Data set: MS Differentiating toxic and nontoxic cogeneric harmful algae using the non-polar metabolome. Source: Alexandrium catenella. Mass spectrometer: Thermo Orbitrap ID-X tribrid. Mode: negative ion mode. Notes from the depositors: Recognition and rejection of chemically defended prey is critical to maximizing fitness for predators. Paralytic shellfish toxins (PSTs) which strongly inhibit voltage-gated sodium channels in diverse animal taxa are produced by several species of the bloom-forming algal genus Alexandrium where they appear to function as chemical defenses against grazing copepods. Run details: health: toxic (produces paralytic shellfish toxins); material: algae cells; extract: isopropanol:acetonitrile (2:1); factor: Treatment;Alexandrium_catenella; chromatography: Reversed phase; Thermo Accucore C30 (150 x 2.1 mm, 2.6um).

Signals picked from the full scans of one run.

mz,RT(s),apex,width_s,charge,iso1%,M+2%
777.625,394,9.9e4,3,1,79,-
413.005,394,7.3e4,26,-,-,-
391.001,395,1.3e5,22,-,-,-
273.017,395,9.8e4,27,-,-,-
433.048,395,8.9e4,19,-,-,-
944.676,395,2.7e5,4,1,60,25
1864.412,395,2.5e5,3,1,110,97
1359.878,395,1.2e5,6,-,-,-
241.011,395,9.7e4,34,-,-,-
368.999,395,9.0e4,14,-,-,-
417.017,395,8.8e4,27,-,-,-
1140.831,395,8.5e4,3,-,-,-
254.987,395,8.4e4,37,-,-,-
1933.403,395,8.2e4,3,-,-,-
276.992,396,1.0e5,35,-,-,-
587.013,396,9.0e4,37,-,-,-
383.014,396,8.2e4,15,-,-,-
194.989,396,8.2e4,13,-,-,-
1180.810,396,7.2e4,4,1,79,-
1237.768,396,7.1e4,7,-,-,-
1123.746,397,4.2e5,4,1,63,-
1071.715,397,4.2e5,4,1,96,20
997.699,397,4.1e5,4,1,67,-
955.581,397,1.7e5,3,1,76,-
355.019,397,1.7e5,21,-,-,-
1268.809,397,1.1e5,4,-,-,-
726.625,397,8.6e4,3,-,-,-
218.989,397,8.5e4,38,-,-,-
1029.774,397,8.0e4,2,-,-,-
1043.788,397,7.1e4,3,-,-,-
1067.763,398,3.9e5,3,1,61,-
1052.492,398,2.4e5,3,1,68,-
1025.587,398,2.3e5,4,1,74,28
737.594,398,1.7e5,3,1,57,-
467.448,398,1.6e5,3,-,-,-
159.975,398,1.5e5,3,-,-,-
700.610,398,1.1e5,3,-,-,-
1310.922,398,8.6e4,2,-,-,-
1040.605,398,7.9e4,3,-,-,-
930.705,398,3.1e5,3,1,54,-
1053.618,398,2.5e5,4,1,80,-
1243.732,398,2.4e5,3,1,75,34
953.529,398,2.0e5,4,1,52,-
763.610,398,1.4e5,4,1,63,-
1023.715,398,1.3e5,3,-,-,-
945.647,398,1.2e5,4,1,66,-
845.598,398,1.2e5,4,-,-,-
713.557,398,1.1e5,3,-,-,-
859.667,398,1.0e5,3,1,78,-
685.562,398,9.6e4,2,-,-,-
1055.492,398,8.9e4,2,-,-,-
399.009,398,8.8e4,8,-,-,-
403.001,398,8.3e4,88,-,-,-
513.020,398,8.2e4,12,-,-,-
401.005,398,7.7e4,10,-,-,-
365.004,398,7.4e4,32,-,-,-
1372.763,399,3.4e5,3,1,86,27
674.886,399,2.7e5,3,2,72,-
897.539,399,2.1e5,3,1,58,-
1269.825,399,2.1e5,3,-,-,-
170.833,399,1.8e5,3,-,-,-
168.836,399,1.3e5,2,-,-,-
231.932,399,1.3e5,6,-,-,-
1025.731,399,9.9e4,4,1,63,-
1437.887,399,9.6e4,4,-,-,-
172.830,399,9.5e4,3,-,-,-
545.043,399,8.4e4,14,-,-,-
317.004,399,7.7e4,26,-,-,-
1005.597,399,4.1e5,3,1,92,24
1073.731,399,2.7e5,4,1,91,-
1202.652,399,1.7e5,3,1,77,32
590.446,399,1.6e5,3,-,-,-
825.662,399,1.4e5,4,1,49,-
173.435,399,1.3e5,12,-,-,-
1101.754,399,1.3e5,3,-,-,-
969.524,399,1.2e5,4,-,-,-
1451.903,399,1.2e5,3,-,-,-
1149.762,399,1.1e5,2,1,70,-
987.715,399,1.1e5,8,-,-,-
1003.564,399,1.0e5,4,-,-,-
979.729,399,8.5e4,3,-,-,-
1719.974,399,7.3e4,2,-,-,-
453.432,399,7.1e4,6,-,-,-
1256.809,400,2.7e5,4,1,61,36
811.464,400,2.0e5,4,1,78,-
970.527,400,1.6e5,2,-,-,-
844.595,400,1.6e5,7,-,-,-
695.547,400,1.3e5,3,-,-,-
405.071,400,1.3e5,4,-,-,-
879.492,400,1.1e5,3,-,-,-
595.022,400,9.3e4,11,-,-,-
463.023,400,9.2e4,7,-,-,-
975.533,400,9.0e4,3,-,-,-
417.000,400,8.5e4,9,-,-,-
481.013,400,8.5e4,14,-,-,-
721.562,400,8.1e4,2,-,-,-
463.003,400,7.8e4,31,-,-,-
1268.842,400,7.7e4,3,-,-,-
531.011,400,7.5e4,7,-,-,-
559.040,400,7.2e4,33,-,-,-
199.805,400,2.2e5,3,-,-,-
1079.715,400,1.9e5,3,1,48,-
449.023,400,1.5e5,3,-,-,-
449.007,400,7.8e4,24,-,-,-
269.002,400,7.6e4,21,-,-,-
1281.832,400,7.2e4,2,-,-,-
195.811,401,3.0e5,4,-,-,-
1211.689,401,1.3e5,3,1,69,-
1151.778,401,1.1e5,3,1,82,-
675.046,401,7.6e4,17,-,-,-
577.031,401,7.6e4,9,-,-,-
545.026,401,7.6e4,7,-,-,-
197.808,401,3.6e5,4,-,-,-
1049.731,401,1.5e5,3,1,72,-
499.020,401,9.7e4,29,-,-,-
521.138,401,9.2e4,4,-,-,-
431.016,401,8.4e4,10,-,-,-
531.027,401,8.3e4,43,-,-,-
1469.368,402,3.2e5,3,1,115,-
975.682,402,3.1e5,3,1,64,35
1476.828,402,1.3e5,2,1,90,-
733.030,402,7.7e4,22,-,-,-
349.012,402,7.3e4,6,-,-,-
1039.746,403,2.2e5,4,1,61,-
1023.773,403,1.0e5,4,-,-,-
659.034,403,8.2e4,8,-,-,-
1065.762,403,1.1e5,4,1,99,-
995.720,404,4.0e5,6,1,61,-
1987.436,404,1.6e5,3,1,125,-
515.052,404,7.9e4,6,-,-,-
1031.789,404,7.4e4,3,-,-,-
429.017,404,7.2e4,22,-,-,-
583.001,404,7.2e4,6,-,-,-
312.992,404,7.0e4,23,-,-,-
946.692,404,3.4e5,4,1,70,28
1013.730,404,2.0e5,11,-,-,-
896.684,404,1.2e5,3,-,-,-
351.008,404,1.1e5,14,-,-,-
647.051,404,8.6e4,24,-,-,-
627.560,404,7.8e4,2,-,-,-
751.020,404,7.1e4,7,-,-,-
1021.736,405,2.6e5,4,1,55,-
998.739,405,1.5e5,6,-,-,-
1048.755,405,1.3e5,3,-,-,-
1047.752,405,1.1e5,3,-,-,-
1936.431,405,8.0e4,2,1,142,-
645.035,405,7.4e4,38,-,-,-
1045.532,405,4.2e5,3,1,77,34
1003.713,405,2.8e5,3,1,68,-
903.636,405,2.3e5,3,1,65,-
967.725,405,1.2e5,4,-,-,-
1092.695,405,1.2e5,4,1,89,-
1029.537,405,9.9e4,3,1,90,-
561.036,405,9.2e4,58,-,-,-
949.692,405,8.0e4,3,-,-,-
901.549,406,3.1e5,3,1,64,26
720.371,406,3.0e5,3,1,32,-
856.689,406,1.2e5,3,1,48,-
1396.871,406,1.1e5,2,-,-,-
887.699,406,3.8e5,4,1,64,24
861.683,406,1.7e5,3,1,50,-
1143.734,406,9.5e4,3,1,83,-
368.998,406,8.9e4,4,-,-,-
939.715,406,8.7e4,4,-,-,-
1544.387,407,2.6e5,3,1,109,94
593.082,407,8.5e4,3,-,-,-
959.641,408,1.8e5,2,1,72,-
1001.710,408,1.6e5,7,1,66,-
1092.483,408,7.4e4,4,-,-,-
975.715,408,9.5e4,4,-,-,-
1234.909,408,9.2e4,3,1,90,-
958.737,409,1.4e5,2,-,-,-
1045.805,409,1.1e5,4,1,48,-
1026.754,409,9.4e4,2,1,79,-
965.730,410,1.2e5,6,1,80,-
231.932,410,2.0e5,6,-,-,-
947.720,410,1.6e5,3,1,64,-
1625.101,410,1.5e5,3,1,83,37
1234.858,410,1.4e5,5,1,45,104
1014.734,410,1.4e5,5,-,-,-
1045.628,410,1.4e5,2,-,-,-
1219.766,410,1.1e5,4,1,106,-
921.704,410,1.0e5,3,-,-,-
991.746,410,9.5e4,4,-,-,-
367.002,410,8.8e4,4,-,-,-
641.536,410,7.9e4,2,-,-,-
1161.739,410,7.6e4,3,-,-,-
1020.608,411,2.8e5,3,1,45,-
717.713,411,2.2e5,3,1,62,-
1235.848,411,1.7e5,3,1,88,43
1372.910,411,1.3e5,3,1,69,55
1011.571,411,1.3e5,2,1,69,-
1093.718,411,1.2e5,3,1,74,-
805.656,411,1.1e5,2,-,-,-
509.495,411,9.2e4,23,1,54,-
523.511,411,9.0e4,4,-,-,-
977.709,411,8.7e4,5,-,-,-
753.531,411,8.3e4,3,-,-,-
537.526,411,7.6e4,20,-,-,-
551.542,411,7.2e4,4,-,-,-
607.578,411,2.6e5,3,1,30,-
1119.734,411,1.9e5,3,1,87,-
495.479,411,1.1e5,4,-,-,-
300.098,411,9.3e4,14,-,-,-
294.179,411,9.1e4,6,-,-,-
401.005,411,8.5e4,3,-,-,-
1618.405,412,3.2e5,3,1,98,102
917.652,412,2.4e5,3,1,48,-
1617.405,412,2.0e5,3,-,-,-
1220.893,412,1.8e5,4,1,95,37
1171.732,412,1.7e5,3,1,70,-
1191.783,412,1.4e5,6,1,69,-
882.704,413,1.1e5,3,-,-,-
1196.764,413,7.8e4,5,-,-,-
1222.857,413,2.4e5,4,1,63,31
1006.757,414,1.7e5,4,1,65,-
931.668,414,1.3e5,4,1,56,-
1154.797,414,1.2e5,4,1,62,-
1091.480,414,1.1e5,4,1,71,-
1089.482,414,9.3e4,5,1,92,-
754.657,414,7.5e4,3,-,-,-
925.699,414,7.3e4,3,-,-,-
1003.713,414,3.0e5,4,1,50,20
1053.741,414,2.9e5,8,1,89,-
1415.996,414,9.0e4,3,1,77,-
1106.789,415,1.3e5,3,1,73,-
1103.778,415,8.7e4,3,1,73,-
1030.733,415,7.7e4,8,-,-,-
262.995,415,7.3e4,7,-,-,-
853.693,415,7.4e4,4,-,-,-
728.641,416,1.9e5,3,1,59,-
1278.845,416,1.3e5,4,1,74,-
293.176,416,3.8e5,22,-,-,-
1692.425,416,2.0e5,3,1,95,81
1435.853,416,1.2e5,3,1,77,-
405.071,416,1.2e5,13,-,-,-
869.559,416,1.1e5,3,-,-,-
159.975,416,9.8e4,3,-,-,-
1691.424,416,9.4e4,3,-,-,-
1031.745,416,8.5e4,3,-,-,-
919.639,416,8.3e4,3,-,-,-
226.995,416,8.0e4,11,-,-,-
1304.861,417,2.6e5,3,1,82,39
305.023,417,1.0e5,13,-,-,-
1191.871,417,9.0e4,2,-,-,-
997.735,417,7.7e4,10,-,-,-
927.694,418,2.1e5,4,1,59,-
341.145,418,1.2e5,31,-,-,-
1032.737,418,8.9e4,2,1,80,-
213.015,418,7.5e4,7,-,-,-
593.082,418,1.1e5,8,-,-,-
401.005,418,8.7e4,11,-,-,-
401.042,418,7.6e4,36,-,-,-
295.001,418,7.1e4,34,-,-,-
884.720,419,2.0e5,4,1,59,-
1011.571,419,7.8e4,5,-,-,-
1003.746,419,1.1e5,3,1,80,-
383.014,419,7.4e4,23,-,-,-
336.992,419,7.3e4,11,-,-,-
515.052,419,7.1e4,8,-,-,-
248.961,420,3.6e5,6,-,-,-
387.026,420,1.4e5,14,-,-,-
479.091,420,1.2e5,13,-,-,-
180.973,420,1.1e5,9,-,-,-
351.008,420,1.0e5,8,-,-,-
1431.949,420,9.2e4,2,1,119,-
353.004,420,9.0e4,14,-,-,-
1073.836,420,7.2e4,7,-,-,-
1330.927,420,7.1e4,2,-,-,-
767.599,420,2.8e5,3,1,55,-
1029.762,420,1.3e5,3,1,49,-
1537.901,421,1.8e5,4,1,96,61
919.667,421,2.0e5,3,1,48,-
993.762,421,2.0e5,3,1,57,-
1121.750,421,1.9e5,3,1,69,-
1765.442,421,8.0e4,4,1,143,-
339.007,421,7.0e4,4,-,-,-
665.620,422,1.1e5,3,-,-,-
712.646,422,8.6e4,3,-,-,-
748.403,423,1.9e5,4,1,51,-
1185.784,423,1.3e5,3,1,78,-
981.741,423,1.1e5,4,1,64,-
1379.896,423,2.7e5,4,1,105,46
945.683,423,2.4e5,4,1,71,24
1244.951,423,1.4e5,4,1,63,-
975.752,423,1.1e5,4,1,52,-
1696.151,424,7.7e4,3,1,138,-
531.011,424,7.2e4,13,-,-,-
1173.781,424,1.0e5,4,1,98,-
1437.869,424,9.9e4,4,1,83,-
1115.755,424,7.4e4,2,-,-,-
1231.840,425,3.2e5,4,1,80,40
759.760,425,1.5e5,3,1,39,-
1840.462,425,1.5e5,3,1,133,-
953.730,425,1.3e5,4,1,88,-
1273.813,425,1.3e5,3,1,73,-
1259.851,425,9.4e4,6,-,-,-
831.636,425,1.4e5,4,1,54,-
1596.119,426,3.3e5,3,1,99,61
1215.888,426,8.2e4,3,-,-,-
979.746,426,2.7e5,4,1,70,-
958.751,426,1.7e5,4,1,70,-
593.082,426,1.2e5,6,-,-,-
1290.935,426,1.0e5,3,1,122,-
320.998,426,9.1e4,7,-,-,-
712.578,427,1.2e5,3,-,-,-
1107.788,427,7.8e4,8,1,88,-
529.031,427,7.8e4,31,-,-,-
200.998,427,7.2e4,39,-,-,-
609.594,428,2.3e5,3,1,33,-
521.138,428,7.8e4,24,-,-,-
1060.804,428,7.6e4,3,-,-,-
1355.897,428,3.2e5,3,1,96,53
1914.481,429,1.1e5,2,1,125,-
1343.024,429,7.7e4,4,1,94,-
907.725,429,7.3e4,2,-,-,-
1037.780,430,3.0e5,5,1,72,25
363.024,430,7.9e4,9,-,-,-
180.973,430,2.3e5,8,-,-,-
257.052,430,1.9e5,9,-,-,-
397.889,430,1.1e5,8,-,-,-
401.005,430,8.1e4,23,-,-,-
955.725,431,2.2e5,6,1,44,-
913.657,431,2.2e5,4,1,58,27
479.091,431,1.1e5,18,-,-,-
437.043,431,9.1e4,8,-,-,-
1007.756,432,2.4e5,7,1,75,20
1381.912,432,9.3e4,4,1,109,47
351.008,433,7.9e4,13,-,-,-
158.975,434,3.5e5,4,-,-,-
1988.498,434,1.1e5,3,1,87,88
1465.900,434,3.0e5,4,1,92,51
958.751,434,9.9e4,3,1,53,-
1041.720,434,9.9e4,3,1,76,-
1624.151,436,4.2e5,4,1,94,52
1433.943,438,2.1e5,4,1,94,50
368.999,438,9.0e4,34,-,-,-
673.030,438,7.9e4,12,-,-,-
1451.056,438,7.3e4,3,-,-,-
1067.736,439,7.4e4,4,1,73,-
1139.799,439,9.4e4,3,1,85,-
1383.928,440,2.7e5,4,1,109,41
776.434,440,9.1e4,4,-,-,-
1062.820,440,3.1e5,4,1,83,28
1461.026,440,7.7e4,4,-,-,-
1371.055,441,8.6e4,4,1,81,69
941.688,441,7.3e4,2,-,-,-
935.756,442,8.6e4,3,1,52,-
1409.943,443,1.3e5,3,1,79,42
1570.077,443,1.8e5,4,1,73,48
316.948,443,1.2e5,19,-,-,-
1213.867,444,1.2e5,4,1,88,51
1039.795,444,1.0e5,3,1,55,-
1688.118,445,7.5e4,2,1,117,89
1187.851,445,7.5e4,4,1,91,-
1235.351,446,1.0e5,3,1,43,-
967.704,447,2.4e5,4,1,55,26
231.932,447,1.7e5,4,-,-,-
1571.987,448,9.2e4,7,-,-,-
1235.852,448,7.6e4,4,-,-,-
1588.085,449,1.9e5,4,1,86,59
1474.038,449,9.1e4,4,1,86,-
1453.932,450,2.2e5,3,1,94,63
1411.960,450,2.2e5,4,1,90,52
1569.980,450,1.5e5,7,1,91,-
1479.089,451,9.2e4,4,1,86,-
950.433,453,2.0e5,3,1,41,-
1488.054,453,1.8e5,3,1,94,51
158.975,453,1.6e5,5,-,-,-
368.999,453,7.4e4,7,-,-,-
401.005,455,8.5e4,9,-,-,-
1598.108,456,1.2e5,4,1,102,52
174.956,456,1.1e5,99,-,-,-
351.008,456,7.7e4,12,-,-,-
1399.966,457,1.8e5,4,1,91,41
969.720,459,9.1e4,4,1,78,-
1435.992,459,1.2e5,4,1,87,53
401.005,460,7.1e4,4,-,-,-
1616.116,462,3.3e5,3,1,102,58
356.998,462,7.9e4,17,-,-,-
1502.069,462,1.0e5,3,1,108,49
368.999,462,8.0e4,14,-,-,-
995.735,465,2.7e5,4,1,61,26
1021.751,465,1.8e5,5,1,71,24
317.018,465,7.4e4,7,-,-,-
1516.085,468,9.5e4,4,1,103,58
351.008,468,9.1e4,7,-,-,-
1375.967,469,7.6e4,5,1,64,-
384.935,471,1.1e5,6,-,-,-
218.989,471,1.0e5,61,-,-,-
158.975,472,9.0e4,5,-,-,-
401.005,472,8.9e4,12,-,-,-
369.035,473,9.3e4,47,-,-,-
368.999,473,8.2e4,6,-,-,-
351.008,473,7.3e4,2,-,-,-
209.004,473,8.4e4,42,-,-,-
257.052,474,2.7e5,8,-,-,-
921.720,475,2.8e5,5,1,68,22
301.096,475,7.4e4,18,-,-,-
895.704,476,9.9e4,5,1,85,-
